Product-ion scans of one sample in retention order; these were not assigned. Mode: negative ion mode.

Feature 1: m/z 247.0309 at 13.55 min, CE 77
# M/Z|RelativeIntensity
77.011|100
124.020|94
198.921|29
198.958|32

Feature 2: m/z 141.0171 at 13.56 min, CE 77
# M/Z|RelativeIntensity
59.014|100

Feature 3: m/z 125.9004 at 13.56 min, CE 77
# M/Z|RelativeIntensity
49.237|2
52.094|2
54.079|2
60.686|2
89.717|2
100.511|2
111.677|2
112.389|1
113.346|2
125.900|100

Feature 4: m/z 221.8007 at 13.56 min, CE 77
# M/Z|RelativeIntensity
115.110|6
123.902|100
173.925|6
221.800|12

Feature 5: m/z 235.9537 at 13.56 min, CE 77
# M/Z|RelativeIntensity
59.014|100
93.121|75

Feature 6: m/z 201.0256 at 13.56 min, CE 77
# M/Z|RelativeIntensity
59.014|100
66.957|9
75.119|9
78.705|8
140.783|9

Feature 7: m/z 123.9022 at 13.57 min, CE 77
# M/Z|RelativeIntensity
53.842|2
80.809|1
84.418|1
94.030|2
123.902|100

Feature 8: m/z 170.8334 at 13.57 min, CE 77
# M/Z|RelativeIntensity
52.910|28
65.399|27
87.912|28
126.697|26
170.833|100

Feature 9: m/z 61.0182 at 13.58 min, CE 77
# M/Z|RelativeIntensity
60.993|1
61.018|100

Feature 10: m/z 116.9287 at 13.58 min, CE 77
# M/Z|RelativeIntensity
73.030|8
99.926|38
115.147|1
116.929|100

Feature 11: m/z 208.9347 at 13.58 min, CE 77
# M/Z|RelativeIntensity
73.060|88
165.408|97
167.506|100
197.262|98

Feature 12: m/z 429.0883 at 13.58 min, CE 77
# M/Z|RelativeIntensity
106.847|38
128.036|72
143.046|100
173.953|54
211.859|41
232.090|45

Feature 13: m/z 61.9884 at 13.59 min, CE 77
# M/Z|RelativeIntensity
45.994|7
61.988|100

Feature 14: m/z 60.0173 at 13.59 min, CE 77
# M/Z|RelativeIntensity
60.017|100

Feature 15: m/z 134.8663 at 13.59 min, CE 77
# M/Z|RelativeIntensity
43.042|2
59.941|1
99.926|21
134.866|100

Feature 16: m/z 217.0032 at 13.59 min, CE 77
# M/Z|RelativeIntensity
59.014|100
96.960|25
116.935|11
174.993|30

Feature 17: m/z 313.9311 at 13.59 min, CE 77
# M/Z|RelativeIntensity
61.988|100
96.887|14
105.884|16
172.148|16

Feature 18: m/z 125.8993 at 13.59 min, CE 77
# M/Z|RelativeIntensity
62.959|2
66.643|2
122.630|2
125.900|100

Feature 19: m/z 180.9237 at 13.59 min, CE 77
# M/Z|RelativeIntensity
41.015|16
57.017|13
83.025|100
112.923|16
180.924|15

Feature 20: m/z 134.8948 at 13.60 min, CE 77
# M/Z|RelativeIntensity
99.926|12
134.895|100

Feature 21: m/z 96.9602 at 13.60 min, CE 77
# M/Z|RelativeIntensity
78.959|57
79.958|25
96.960|100

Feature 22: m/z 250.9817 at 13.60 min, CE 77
# M/Z|RelativeIntensity
51.201|92
55.457|100
63.102|96
70.911|100
75.943|98
115.248|91
143.245|91

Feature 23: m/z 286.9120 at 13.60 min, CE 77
# M/Z|RelativeIntensity
50.285|15
70.223|16
71.278|16
90.340|16
197.951|19
214.914|39
232.925|100

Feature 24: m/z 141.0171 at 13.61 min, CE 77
# M/Z|RelativeIntensity
59.014|100

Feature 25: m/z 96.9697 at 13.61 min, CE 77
# M/Z|RelativeIntensity
76.970|5
78.959|100
79.958|47
96.970|32

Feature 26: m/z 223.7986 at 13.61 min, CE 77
# M/Z|RelativeIntensity
123.902|84
125.900|100
202.821|9
223.798|24

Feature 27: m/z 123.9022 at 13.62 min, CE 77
# M/Z|RelativeIntensity
46.366|1
52.512|1
74.920|1
107.652|1
123.902|100

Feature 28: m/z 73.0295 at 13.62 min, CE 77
# M/Z|RelativeIntensity
40.552|5
73.030|100

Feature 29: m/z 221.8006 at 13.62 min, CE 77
# M/Z|RelativeIntensity
54.627|6
56.609|7
72.156|6
123.902|100
221.802|11

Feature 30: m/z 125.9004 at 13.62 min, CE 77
# M/Z|RelativeIntensity
42.046|3
53.906|2
86.096|2
125.900|100

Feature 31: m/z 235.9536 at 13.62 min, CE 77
# M/Z|RelativeIntensity
51.719|48
59.014|100
99.301|48
103.719|53
173.496|47

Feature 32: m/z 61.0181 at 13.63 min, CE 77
# M/Z|RelativeIntensity
61.018|100

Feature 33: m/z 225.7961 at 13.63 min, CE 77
# M/Z|RelativeIntensity
119.138|11
122.126|10
123.903|29
125.900|100
127.897|21
130.155|11
201.144|12
225.797|20

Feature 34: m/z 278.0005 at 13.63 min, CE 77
# M/Z|RelativeIntensity
59.422|86
61.989|100
63.316|66
77.162|66

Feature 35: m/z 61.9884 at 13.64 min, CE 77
# M/Z|RelativeIntensity
45.994|7
61.988|100

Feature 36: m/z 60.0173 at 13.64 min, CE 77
# M/Z|RelativeIntensity
60.017|100

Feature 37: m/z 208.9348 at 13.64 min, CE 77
# M/Z|RelativeIntensity
49.448|88
66.850|88
74.869|86
76.371|100
77.588|95
101.879|86
186.589|92

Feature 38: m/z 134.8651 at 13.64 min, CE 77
# M/Z|RelativeIntensity
46.495|2
51.102|2
60.365|1
70.819|2
76.562|1
78.395|2
99.926|19
134.866|100

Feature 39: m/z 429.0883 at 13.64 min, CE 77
# M/Z|RelativeIntensity
56.466|35
128.036|100
143.047|47
304.061|50
370.541|36

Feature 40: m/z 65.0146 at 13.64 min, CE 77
# M/Z|RelativeIntensity
47.561|5
65.015|100

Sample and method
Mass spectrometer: Thermo Orbitrap Exploris 240
Run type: pooled QC
Run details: material: Bacterial cells
Title: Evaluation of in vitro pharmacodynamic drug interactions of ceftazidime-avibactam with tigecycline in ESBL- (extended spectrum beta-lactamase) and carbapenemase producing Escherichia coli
